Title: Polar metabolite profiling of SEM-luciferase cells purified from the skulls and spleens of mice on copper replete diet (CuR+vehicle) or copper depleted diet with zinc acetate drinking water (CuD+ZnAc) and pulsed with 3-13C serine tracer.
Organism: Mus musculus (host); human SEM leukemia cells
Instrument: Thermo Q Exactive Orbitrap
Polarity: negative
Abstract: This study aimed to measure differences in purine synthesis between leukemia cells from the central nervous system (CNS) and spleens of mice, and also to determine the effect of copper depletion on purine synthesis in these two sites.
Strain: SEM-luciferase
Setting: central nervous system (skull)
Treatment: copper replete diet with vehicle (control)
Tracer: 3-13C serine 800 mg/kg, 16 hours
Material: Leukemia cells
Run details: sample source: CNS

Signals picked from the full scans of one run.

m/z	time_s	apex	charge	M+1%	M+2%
256.238	299	7.3e5	-	-	-
693.130	299	6.2e5	-	-	-
154.058	301	1.8e6	-	-	-
394.917	301	1.2e6	-	-	-
201.997	301	7.3e5	-	-	-
492.934	302	8.0e5	-	-	-
117.020	302	7.4e5	-	-	-
106.996	303	4.3e6	-	-	-
212.003	303	1.5e6	-	-	-
316.041	303	8.8e5	-	-	-
190.036	303	6.8e5	-	-	-
187.042	304	4.1e6	-	-	-
432.922	304	1.3e6	-	-	-
735.177	304	1.1e6	-	-	-
199.991	304	6.5e5	-	-	-
89.026	304	6.4e5	-	-	-
217.021	304	6.1e5	-	-	-
99.009	305	1.2e6	-	-	-
257.960	305	1.0e6	-	-	-
277.010	305	9.6e5	-	-	-
138.969	305	5.2e5	-	-	-
109.041	305	4.6e5	-	-	-
395.024	306	8.1e5	-	-	-
294.994	306	7.5e5	-	-	-
258.012	306	6.0e5	-	-	-
199.023	306	5.9e5	-	-	-
226.010	308	6.3e5	-	-	-
594.980	309	1.7e6	-	-	-
277.991	309	1.2e6	-	-	-
136.994	309	7.2e5	-	-	-
178.988	309	6.8e5	-	-	-
156.996	309	6.1e5	-	-	-
90.028	310	1.8e6	-	-	-
106.041	310	7.1e5	-	-	-
289.030	310	7.0e5	-	-	-
84.975	310	4.0e5	-	-	-
99.009	312	1.2e6	-	-	-
576.770	312	6.7e5	-	-	-
159.030	313	2.1e6	-	-	-
153.993	313	1.3e6	-	-	-
116.072	313	4.5e5	-	-	-
137.025	313	3.7e5	-	-	-
418.944	314	8.8e5	-	-	-
708.148	314	6.7e5	-	-	-
156.002	314	6.5e5	-	-	-
815.924	316	7.2e5	-	-	-
140.991	316	5.9e5	-	-	-
179.057	316	5.6e5	-	-	-
221.082	316	5.4e5	-	-	-
145.015	317	1.4e6	-	-	-
275.059	317	6.8e5	-	-	-
135.945	317	6.2e5	-	-	-
214.996	317	6.1e5	-	-	-
89.026	317	5.4e5	-	-	-
91.029	317	4.9e5	-	-	-
377.055	318	1.3e6	-	-	-
395.996	318	1.3e6	-	-	-
262.989	318	8.3e5	-	-	-
88.108	318	4.9e5	-	-	-
490.063	319	5.6e5	-	-	-
141.020	320	2.7e6	-	-	-
194.012	320	4.1e5	-	-	-
112.988	321	3.5e6	-	-	-
306.968	321	1.3e6	-	-	-
228.951	322	6.7e5	-	-	-
243.991	322	3.9e5	-	-	-
406.995	324	5.0e5	-	-	-
111.020	324	4.0e5	-	-	-
126.020	325	5.3e5	-	-	-
76.748	325	3.6e5	-	-	-
87.997	326	1.3e6	-	-	-
791.001	326	1.2e6	-	-	-
608.976	327	8.0e5	-	-	-
109.041	327	3.9e5	-	-	-
144.030	328	4.7e5	-	-	-
78.906	328	3.7e5	-	-	-
263.042	329	2.3e6	-	-	-
281.052	329	1.7e6	-	-	-
208.986	329	9.5e5	-	-	-
373.023	329	6.7e5	-	-	-
517.213	329	5.3e5	-	-	-
490.076	329	4.9e5	-	-	-
152.036	329	3.8e5	-	-	-
83.014	331	1.7e6	-	-	-
174.013	331	1.5e6	-	-	-
192.024	331	1.2e6	-	-	-
163.062	331	1.1e6	-	-	-
834.906	331	5.9e5	-	-	-
139.023	331	5.6e5	-	-	-
226.019	331	4.6e5	-	-	-
85.030	332	3.2e6	-	-	-
102.020	332	2.0e6	-	-	-
223.083	332	2.0e6	-	-	-
415.010	332	1.7e6	-	-	-
226.997	332	1.7e6	-	-	-
392.037	332	1.3e6	-	-	-
410.962	332	5.4e5	-	-	-
228.008	332	4.6e5	-	-	-
347.027	333	1.7e6	-	-	-
216.016	333	1.4e6	-	-	-
